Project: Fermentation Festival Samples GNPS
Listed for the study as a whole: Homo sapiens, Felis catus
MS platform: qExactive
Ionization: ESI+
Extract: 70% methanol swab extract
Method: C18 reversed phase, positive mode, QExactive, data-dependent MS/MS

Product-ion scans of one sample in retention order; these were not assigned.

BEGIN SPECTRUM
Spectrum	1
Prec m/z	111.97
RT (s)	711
| Ion m/z | rel. int. |
| :--- | :--- |
| 111.9686 | 100.0 |
| 106.9630 | 4.8 |
END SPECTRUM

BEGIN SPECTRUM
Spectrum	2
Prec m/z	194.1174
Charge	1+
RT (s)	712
| Ion m/z | rel. int. |
| :--- | :--- |
| 170.9729 | 100.0 |
| 194.1173 | 77.9 |
| 141.9702 | 58.7 |
| 135.0438 | 25.7 |
| 142.9781 | 21.9 |
| 188.9246 | 20.8 |
| 170.9141 | 12.3 |
| 156.9574 | 10.8 |
| 118.9544 | 7.8 |
| 147.9570 | 6.8 |
END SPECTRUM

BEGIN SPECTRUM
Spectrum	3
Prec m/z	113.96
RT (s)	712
| Ion m/z | rel. int. |
| :--- | :--- |
| 113.9638 | 100.0 |
| 108.9585 | 1.5 |
END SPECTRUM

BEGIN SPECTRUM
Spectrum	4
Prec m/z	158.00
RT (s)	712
| Ion m/z | rel. int. |
| :--- | :--- |
| 125.0025 | 100.0 |
| 106.9922 | 84.3 |
| 111.9685 | 20.3 |
| 158.0033 | 4.9 |
| 129.9789 | 3.6 |
| 113.9636 | 2.9 |
| 139.9632 | 2.8 |
| 102.0916 | 2.0 |
END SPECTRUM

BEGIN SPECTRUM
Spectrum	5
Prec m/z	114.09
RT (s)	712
| Ion m/z | rel. int. |
| :--- | :--- |
| 114.0915 | 100.0 |
| 108.9585 | 6.3 |
END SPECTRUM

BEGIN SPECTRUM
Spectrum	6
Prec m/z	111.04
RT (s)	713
| Ion m/z | rel. int. |
| :--- | :--- |
| 111.0807 | 100.0 |
| 111.0442 | 43.8 |
END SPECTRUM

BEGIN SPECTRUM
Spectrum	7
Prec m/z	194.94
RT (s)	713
| Ion m/z | rel. int. |
| :--- | :--- |
| 194.9433 | 100.0 |
| 176.9320 | 10.9 |
| 163.0751 | 5.5 |
| 177.1635 | 3.1 |
| 109.9588 | 2.8 |
| 170.9739 | 2.4 |
| 107.0858 | 2.4 |
| 171.9757 | 2.4 |
| 153.9486 | 1.7 |
| 175.1037 | 1.4 |
END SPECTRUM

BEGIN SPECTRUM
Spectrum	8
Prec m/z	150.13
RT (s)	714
| Ion m/z | rel. int. |
| :--- | :--- |
| 116.9663 | 100.0 |
| 139.9820 | 50.6 |
| 122.0194 | 24.7 |
| 105.9632 | 10.6 |
| 132.0035 | 10.1 |
| 144.9609 | 5.3 |
| 113.9640 | 3.9 |
| 150.1276 | 3.6 |
| 131.9529 | 2.2 |
| 106.0373 | 2.1 |
END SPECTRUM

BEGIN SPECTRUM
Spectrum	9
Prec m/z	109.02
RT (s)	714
| Ion m/z | rel. int. |
| :--- | :--- |
| 109.1015 | 100.0 |
| 109.0649 | 49.0 |
| 109.0763 | 17.0 |
END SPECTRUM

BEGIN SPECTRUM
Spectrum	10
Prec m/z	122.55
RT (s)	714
| Ion m/z | rel. int. |
| :--- | :--- |
| 116.9663 | 100.0 |
| 117.9662 | 40.3 |
| 105.0339 | 5.8 |
END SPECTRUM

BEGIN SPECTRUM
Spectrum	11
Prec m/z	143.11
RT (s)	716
| Ion m/z | rel. int. |
| :--- | :--- |
| 120.0237 | 100.0 |
| 114.9662 | 44.5 |
| 113.9639 | 20.4 |
| 117.9661 | 13.6 |
| 132.9760 | 12.8 |
| 102.0133 | 12.0 |
| 116.9664 | 11.0 |
| 125.0961 | 9.2 |
| 143.1069 | 8.3 |
| 118.9635 | 6.6 |
END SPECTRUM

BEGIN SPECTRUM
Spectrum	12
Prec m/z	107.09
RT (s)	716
| Ion m/z | rel. int. |
| :--- | :--- |
| 105.0702 | 100.0 |
| 105.0455 | 6.1 |
END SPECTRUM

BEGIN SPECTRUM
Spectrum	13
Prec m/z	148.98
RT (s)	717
| Ion m/z | rel. int. |
| :--- | :--- |
| 148.9769 | 100.0 |
| 130.9664 | 77.7 |
| 105.0338 | 54.9 |
| 107.9507 | 39.7 |
| 121.0285 | 37.0 |
| 125.9611 | 27.8 |
| 115.9702 | 17.4 |
| 131.0493 | 14.5 |
| 138.9857 | 8.5 |
| 121.1009 | 6.1 |
END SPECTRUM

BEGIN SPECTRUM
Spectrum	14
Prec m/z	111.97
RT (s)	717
| Ion m/z | rel. int. |
| :--- | :--- |
| 111.9686 | 100.0 |
| 106.9633 | 6.6 |
| 102.0571 | 5.1 |
END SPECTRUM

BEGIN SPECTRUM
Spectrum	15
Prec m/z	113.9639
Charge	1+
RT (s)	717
| Ion m/z | rel. int. |
| :--- | :--- |
| 113.9639 | 100.0 |
| 108.9588 | 2.7 |
| 104.9170 | 1.0 |
END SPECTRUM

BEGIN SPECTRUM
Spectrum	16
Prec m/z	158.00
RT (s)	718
| Ion m/z | rel. int. |
| :--- | :--- |
| 125.0026 | 100.0 |
| 106.9922 | 90.2 |
| 111.9686 | 24.9 |
| 158.0030 | 4.6 |
| 129.9789 | 3.9 |
| 113.9638 | 2.7 |
| 102.0916 | 2.6 |
| 139.9634 | 2.4 |
END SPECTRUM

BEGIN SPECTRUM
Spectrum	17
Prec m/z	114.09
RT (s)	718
| Ion m/z | rel. int. |
| :--- | :--- |
| 114.0915 | 100.0 |
| 108.9586 | 6.2 |
END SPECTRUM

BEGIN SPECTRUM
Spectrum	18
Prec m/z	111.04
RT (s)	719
| Ion m/z | rel. int. |
| :--- | :--- |
| 111.0806 | 100.0 |
| 111.0441 | 63.0 |
| 111.0919 | 20.4 |
END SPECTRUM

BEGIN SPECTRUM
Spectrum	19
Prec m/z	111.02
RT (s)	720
| Ion m/z | rel. int. |
| :--- | :--- |
| 105.0952 | 100.0 |
END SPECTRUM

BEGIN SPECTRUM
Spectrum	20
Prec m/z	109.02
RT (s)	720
| Ion m/z | rel. int. |
| :--- | :--- |
| 107.0494 | 100.0 |
END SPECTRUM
